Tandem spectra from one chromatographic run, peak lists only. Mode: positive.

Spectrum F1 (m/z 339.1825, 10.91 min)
strong (>30%): 145.019 184.028 303.296 321.356 337.107 337.260
medium (5-30%): 149.032 156.139 158.011 159.979 169.996 170.097 177.154 184.172 185.005 185.095 186.006 191.178 196.181 198.192 199.022 210.190 212.194 225.122 235.135 243.076 265.087 268.105 277.774 280.301 297.319 300.976 321.310 322.343 337.188 339.187

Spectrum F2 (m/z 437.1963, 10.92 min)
strong (>30%): 437.194
medium (5-30%): 149.015 151.148 155.989 158.001 158.997 159.974 163.932 166.039 167.006 172.046 172.140 179.134 182.060 185.097 192.974 196.992 199.018 203.905 205.094 234.073 236.042 243.161 252.085 259.115 262.088 264.139 266.102 270.084 283.093 288.079 290.097 303.115 308.139 374.297 391.199

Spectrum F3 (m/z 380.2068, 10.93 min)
strong (>30%): 153.020 170.996 174.992 176.991 181.053 184.985 185.012 189.003 199.000 199.028 203.021
medium (5-30%): 144.995 145.015 152.998 155.009 157.019 164.999 165.019 167.010 167.035 169.005 169.030 171.030 172.991 173.018 179.041 187.005 191.010 195.066 201.001 205.020 209.093 211.025 213.042 215.035 337.185

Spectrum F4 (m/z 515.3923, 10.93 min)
strong (>30%): 515.393
medium (5-30%): 145.099 165.099 185.031 199.043 211.020 211.229 222.073 228.229 238.107 246.244 248.038 256.265 257.262 266.817 267.104 269.033 274.264 283.265 283.988 284.284 312.310 318.245 318.789 327.235 357.791 398.272 414.111 426.238 439.207 497.292 512.487 513.370 513.418 513.499 513.538

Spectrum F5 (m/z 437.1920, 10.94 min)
strong (>30%): 437.197
medium (5-30%): 149.022 155.002 155.127 157.111 160.993 169.987 171.014 171.089 172.111 180.082 201.066 203.027 210.032 220.051 228.120 238.068 239.060 240.047 247.175 251.057 253.079 259.219 263.224 265.054 266.088 266.116 266.152 281.118 285.197 314.136 324.830 338.794 379.191 418.164 435.208

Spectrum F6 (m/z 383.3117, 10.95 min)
strong (>30%): 383.315
medium (5-30%): 144.988 148.004 150.009 154.989 155.037 156.978 156.994 158.999 159.981 160.022 163.013 169.103 171.057 172.113 173.004 178.987 183.112 186.975 190.007 190.037 191.003 191.991 192.041 196.011 199.075 200.998 201.021 206.040 227.908 229.018 237.086 257.066 263.067 265.140 324.323

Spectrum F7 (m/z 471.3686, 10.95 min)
strong (>30%): 172.118 471.364
medium (5-30%): 173.120 195.011 206.039 209.092 250.074 315.126 446.869 469.346 469.398
weak (<5%): 158.973 168.892 175.094 176.008 186.031 186.055 189.167 191.022 201.136 201.902 205.122 205.994 218.050 232.040 257.247 300.063 307.097 317.133 323.061 327.897 338.240 375.867 398.231 411.128 468.940

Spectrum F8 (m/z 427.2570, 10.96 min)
strong (>30%): 167.102 171.008 189.016 301.145 311.298 315.116 425.292
medium (5-30%): 150.983 152.991 183.156 186.052 193.121 233.196 243.108 257.141 265.248 281.131 302.146 369.804 407.194 425.378

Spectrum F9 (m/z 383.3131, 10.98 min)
strong (>30%): 383.315
weak (<5%): 156.004 168.992 169.016 170.010 170.030 171.033 173.026 176.999 178.931 179.091 180.957 181.011 182.013 183.034 184.029 186.982 187.003 188.017 189.036 190.994 192.996 193.017 197.034 205.191 207.045 212.906 224.045 226.222 230.016 237.055 251.083 257.906 260.118 268.108 281.004

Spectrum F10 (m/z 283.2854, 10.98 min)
strong (>30%): 149.130 151.148 155.108 163.146 172.164 174.885 188.876 198.192 200.210 210.117 212.240 230.918 233.914 235.871 235.928 240.269 241.290 267.003
medium (5-30%): 148.127 156.143 157.172 170.152 175.144 182.184 186.189 189.886 191.886 199.240 202.866 210.887 220.878 227.054 228.234 228.868 231.872 241.271

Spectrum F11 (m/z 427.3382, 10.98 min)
strong (>30%): 301.136 427.337
medium (5-30%): 153.989 156.004 162.984 167.101 170.016 171.010 180.036 183.899 184.002 189.026 191.077 195.060 196.007 196.096 200.037 204.023 212.051 215.880 217.889 230.083 240.256 311.297 315.126 316.114 317.131 322.797 330.835 333.191 334.213 363.020 382.037 386.164 425.212 425.292

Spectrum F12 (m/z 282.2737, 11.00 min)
strong (>30%): 147.118 149.139 153.122 156.038 156.182 157.027 166.001 169.105 170.166 170.195 171.214 171.960 172.172 172.861 175.123 180.190 185.867 189.877 190.877 191.876 192.873 194.193 204.922 208.876 210.890 211.126 215.893 217.874 227.054 233.069 236.139 236.883 237.984 240.269 242.237 254.894

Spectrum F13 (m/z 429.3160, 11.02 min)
strong (>30%): 429.320
medium (5-30%): 189.016 311.297 315.113 427.346 427.394
weak (<5%): 145.078 146.984 152.074 154.037 167.100 171.015 180.896 187.027 200.048 213.952 256.987 282.964 301.147 312.303 316.100 324.327 355.722 427.248 427.289

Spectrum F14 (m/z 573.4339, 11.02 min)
strong (>30%): 573.430
medium (5-30%): 146.894 151.091 209.109 225.092 500.455
weak (<5%): 156.993 167.018 171.075 182.994 209.997 214.048 242.184 246.051 250.178 251.035 256.931 265.882 266.063 267.124 268.857 269.081 289.097 305.047 311.291 313.271 313.309 315.120 336.189 352.313 355.118 379.354 396.183 440.202 506.371 570.847

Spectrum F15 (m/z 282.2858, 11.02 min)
strong (>30%): 149.133 150.138 153.085 156.137 163.152 166.166 183.182 184.209 186.186 192.180 192.877 195.168 208.893 211.141 215.890 230.875 235.909 240.273 241.277 242.261 264.270
medium (5-30%): 145.057 152.146 155.156 156.169 168.186 176.155 177.172 181.156 185.880 189.873 204.909 228.206 240.886 256.262 282.288

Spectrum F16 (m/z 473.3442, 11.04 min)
strong (>30%): 473.346
medium (5-30%): 172.119 471.370
weak (<5%): 161.006 163.026 173.117 174.109 196.095 210.143 233.188 260.866 325.236 471.107 471.439

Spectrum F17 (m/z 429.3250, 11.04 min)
strong (>30%): 301.154 311.296 315.127 427.344
medium (5-30%): 151.022 167.103 177.903 185.117 189.018 203.127 227.094 302.139 311.339 312.303 316.135 317.130 427.248

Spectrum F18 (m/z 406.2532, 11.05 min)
strong (>30%): 406.254
medium (5-30%): 180.083 181.086 196.111
weak (<5%): 149.026 152.063 153.075 165.071 167.083 178.081 179.083 182.085 194.099 195.099 197.118 210.127 390.221 391.225

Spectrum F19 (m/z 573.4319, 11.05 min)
strong (>30%): 573.430
medium (5-30%): 149.032 161.111 167.915 185.897 218.080 284.309 361.017 489.977 500.462 540.340
weak (<5%): 173.077 178.931 195.117 206.891 210.037 236.114 238.946 277.232 285.287 289.151 290.138 295.100 330.155 341.248 370.027 373.942 393.932 425.356 437.294 442.136 442.957 470.798 493.839 510.468 571.317

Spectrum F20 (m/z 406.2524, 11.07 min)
strong (>30%): 406.254
medium (5-30%): 180.082 196.112
weak (<5%): 152.060 153.070 165.069 167.086 178.077 179.086 181.088 193.090 194.095 195.104 197.113 211.134 390.224 391.232

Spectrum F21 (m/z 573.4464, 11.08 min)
strong (>30%): 573.441
medium (5-30%): 155.983 571.298
weak (<5%): 157.101 158.991 163.024 169.885 207.157 225.044 251.043 257.200 259.167 262.123 277.225 305.094 318.781 360.000 369.710 500.458 519.327 554.456 571.413

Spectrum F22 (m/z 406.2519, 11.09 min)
strong (>30%): 406.253
medium (5-30%): 180.082 196.112
weak (<5%): 152.059 154.080 165.069 167.085 178.078 179.083 181.088 194.096 195.103 197.117 390.221 391.224

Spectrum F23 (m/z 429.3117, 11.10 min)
strong (>30%): 429.318
medium (5-30%): 189.014 311.295
weak (<5%): 148.977 155.988 164.985 167.114 168.027 168.113 176.960 184.007 184.070 184.131 186.131 187.952 188.018 192.026 200.954 202.035 203.131 213.062 301.142 302.151 309.276 311.338 312.292 315.114 316.122 368.039 387.382 418.860 427.243 427.331

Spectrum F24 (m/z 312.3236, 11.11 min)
strong (>30%): 161.099
medium (5-30%): 146.077 150.974 160.978 161.148 162.992 165.040 165.177 165.960 169.001 171.166 172.127 175.108 176.902 181.012 183.115 184.996 189.876 189.992 192.117 197.062 204.915 208.878 211.070 213.007 223.036 229.135 229.891 240.272 240.835 242.245 243.893 248.029 248.898 253.102 270.276

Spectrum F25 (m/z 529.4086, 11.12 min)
strong (>30%): 529.409
medium (5-30%): 147.074 155.063 161.988 182.016 182.081 192.033 193.065 197.068 201.866 227.069 250.172 257.906 259.163 262.009 282.291 291.132 293.118 308.283 311.171 376.228 380.295 385.102 388.856 398.691 430.265 444.857 455.277 465.384 482.015 483.237 484.399 527.271 527.326
weak (<5%): 185.059 204.998

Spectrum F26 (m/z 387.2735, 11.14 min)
strong (>30%): 385.292
medium (5-30%): 172.116 201.946 318.239
weak (<5%): 195.067 215.045 245.028 265.243 339.182

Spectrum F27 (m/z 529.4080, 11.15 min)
strong (>30%): 529.412
medium (5-30%): 201.075
weak (<5%): 151.992 152.001 155.979 161.026 162.989 164.990 184.095 188.009 189.000 191.006 196.097 199.140 200.019 202.025 211.026 213.019 233.202 244.987 252.130 254.245 273.190 277.217 282.059 286.129 293.072 307.149 339.281 340.283 393.227 398.230 527.213 527.274 527.324 527.395

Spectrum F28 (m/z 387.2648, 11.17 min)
strong (>30%): 385.293
medium (5-30%): 165.016 172.119 172.994 175.995 201.943 201.968 203.947 211.938 294.322 324.321 324.359

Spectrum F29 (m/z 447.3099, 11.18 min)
strong (>30%): 147.124 154.999 155.041 158.982 162.963 165.049 166.964 179.099 179.967 184.070 184.086 191.013 195.041 196.172 205.155 213.164 215.923 231.941 236.113 250.079 251.046 259.878 285.259 289.853 294.119 297.839 298.961 314.076 337.051 339.020 356.103 358.303 367.108 375.366 393.256 445.366

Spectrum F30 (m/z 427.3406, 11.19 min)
strong (>30%): 145.095 155.007 167.106 170.915 172.113 189.012 191.023 293.082 301.144 311.288 315.119 425.314
medium (5-30%): 157.999 161.092 162.005 167.010 167.035 171.100 172.003 178.965 182.013 183.046 184.953 187.055 198.046 199.037 201.239 220.013 276.041 281.109 294.830 297.076 304.720 308.945 311.038 317.134

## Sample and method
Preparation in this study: Culture on 10% cheese curd agar 3 days, acetonitrile extraction with sonication 1 h, dried, redissolved in methanol; UPLC C18, water/ACN 0.1% formic acid gradient 10-100% B; Bruker compact or Impact II qTOF.
Run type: medium control
Extract: acetonitrile
Method: Bruker compact qTOF, 90% methanol
Medium: 10% cheese curd agar
Dataset: 20200311 Pseudomonas psychrophila sp JB418 MS2
Tags: Pseudomonas psychrophila
Repository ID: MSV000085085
